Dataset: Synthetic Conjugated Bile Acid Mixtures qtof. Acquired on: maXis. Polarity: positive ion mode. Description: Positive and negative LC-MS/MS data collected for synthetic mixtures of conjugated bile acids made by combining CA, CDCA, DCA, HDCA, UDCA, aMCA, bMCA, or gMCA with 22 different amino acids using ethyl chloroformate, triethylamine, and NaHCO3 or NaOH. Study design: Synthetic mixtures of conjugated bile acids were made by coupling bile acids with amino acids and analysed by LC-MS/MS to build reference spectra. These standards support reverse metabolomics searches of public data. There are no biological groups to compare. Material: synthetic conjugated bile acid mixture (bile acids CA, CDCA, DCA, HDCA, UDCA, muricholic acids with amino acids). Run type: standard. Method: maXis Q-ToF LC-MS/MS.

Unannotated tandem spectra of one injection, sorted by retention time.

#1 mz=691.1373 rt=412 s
159.1193 (44), 168.0512 (74), 199.1539 (59), 214.0546 (72), 285.0122 (75), 300.0629 (79), 301.0635 (55), 319.2492 (61), 337.2533 (170), 355.0746 (70), 355.2689 (53), 356.2605 (71), 357.0661 (55), 361.1072 (44), 689.2269 (69), 689.4407 (50), 689.4836 (44), 691.1368 (999)

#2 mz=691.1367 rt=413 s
158.9795 (27), 224.0646 (28), 225.0509 (76), 226.9543 (27), 299.0624 (28), 300.0628 (46), 337.2577 (34), 355.0715 (54), 355.2636 (28), 356.0756 (45), 357.0769 (44), 359.0326 (47), 434.2272 (29), 550.2943 (27), 566.3404 (28), 568.3048 (30), 689.2309 (41), 691.1375 (999)

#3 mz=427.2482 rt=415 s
90.9746 (65), 97.0713 (64), 120.0812 (62), 167.1049 (548), 171.0087 (113), 189.0178 (301), 191.1765 (76), 199.1529 (66), 207.0341 (47), 207.1048 (45), 209.0759 (44), 301.1415 (118), 315.1223 (457), 316.1259 (117), 318.1852 (49), 326.9730 (45), 353.1466 (42), 427.2483 (999)

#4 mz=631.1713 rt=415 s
149.0536 (43), 223.0654 (93), 225.0429 (80), 226.0438 (51), 226.1059 (50), 285.0170 (52), 286.0180 (64), 300.0645 (41), 301.0594 (43), 343.2201 (43), 346.7955 (54), 355.0735 (41), 356.0771 (76), 357.0639 (45), 471.3013 (41), 628.1883 (44), 629.4149 (82), 631.1697 (999)

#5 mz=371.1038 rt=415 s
91.0567 (160), 149.0443 (127), 167.0560 (101), 225.0477 (77), 267.0011 (447), 267.9993 (85), 268.9843 (264), 269.9815 (97), 281.0542 (122), 283.0322 (126), 285.0126 (999), 286.0120 (247), 287.0104 (130), 299.0655 (371), 300.0678 (85), 301.0660 (77), 303.0269 (134), 355.0735 (129)

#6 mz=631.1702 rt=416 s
153.1349 (29), 184.8874 (54), 191.0318 (30), 223.0686 (63), 224.0652 (36), 227.0451 (50), 231.0712 (35), 284.0616 (37), 299.0611 (31), 301.0590 (47), 357.0710 (57), 361.2883 (29), 421.2700 (40), 595.4646 (30), 627.3937 (39), 628.3960 (29), 629.1993 (41), 631.1705 (999)

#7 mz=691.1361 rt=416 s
91.0578 (21), 223.0699 (38), 224.0736 (18), 225.0455 (19), 225.0653 (25), 285.0176 (43), 285.9968 (20), 299.0668 (66), 301.0634 (54), 355.0745 (76), 356.0769 (58), 357.0756 (40), 358.0697 (18), 359.0614 (22), 631.1846 (22), 633.1773 (19), 689.2336 (46), 691.1365 (999)

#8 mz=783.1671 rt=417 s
93.0296 (29), 104.1041 (41), 161.1312 (30), 179.1068 (34), 189.1253 (39), 242.2219 (35), 251.0853 (41), 338.2665 (34), 343.2204 (53), 357.1564 (44), 373.2760 (33), 374.2867 (34), 389.2749 (41), 713.5386 (34), 779.5348 (44), 780.3892 (33), 781.1865 (121), 783.1680 (999)

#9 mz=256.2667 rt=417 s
80.9465 (65), 86.0578 (79), 88.0738 (369), 89.0773 (52), 95.0832 (54), 97.1015 (50), 102.0894 (194), 111.0813 (96), 114.0928 (48), 116.1056 (85), 121.0635 (65), 130.1230 (144), 144.0560 (50), 209.1232 (67), 256.2675 (999)

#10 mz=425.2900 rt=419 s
82.9430 (88), 97.0658 (68), 123.0800 (64), 127.1129 (107), 133.0765 (78), 155.0736 (76), 167.1049 (215), 171.0048 (246), 189.0186 (133), 191.1099 (74), 273.2599 (68), 277.1494 (66), 286.9831 (62), 301.1431 (265), 315.1231 (478), 316.1270 (70), 331.1011 (68), 425.2897 (999)

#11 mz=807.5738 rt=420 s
80.9443 (33), 81.0439 (23), 118.0881 (24), 140.0851 (26), 185.8919 (26), 227.1443 (24), 276.1380 (26), 308.8326 (25), 353.2622 (32), 427.2398 (34), 431.2792 (31), 453.2016 (22), 481.3372 (22), 631.1371 (26), 691.1306 (33), 693.1039 (36), 805.5574 (43), 807.5737 (999)
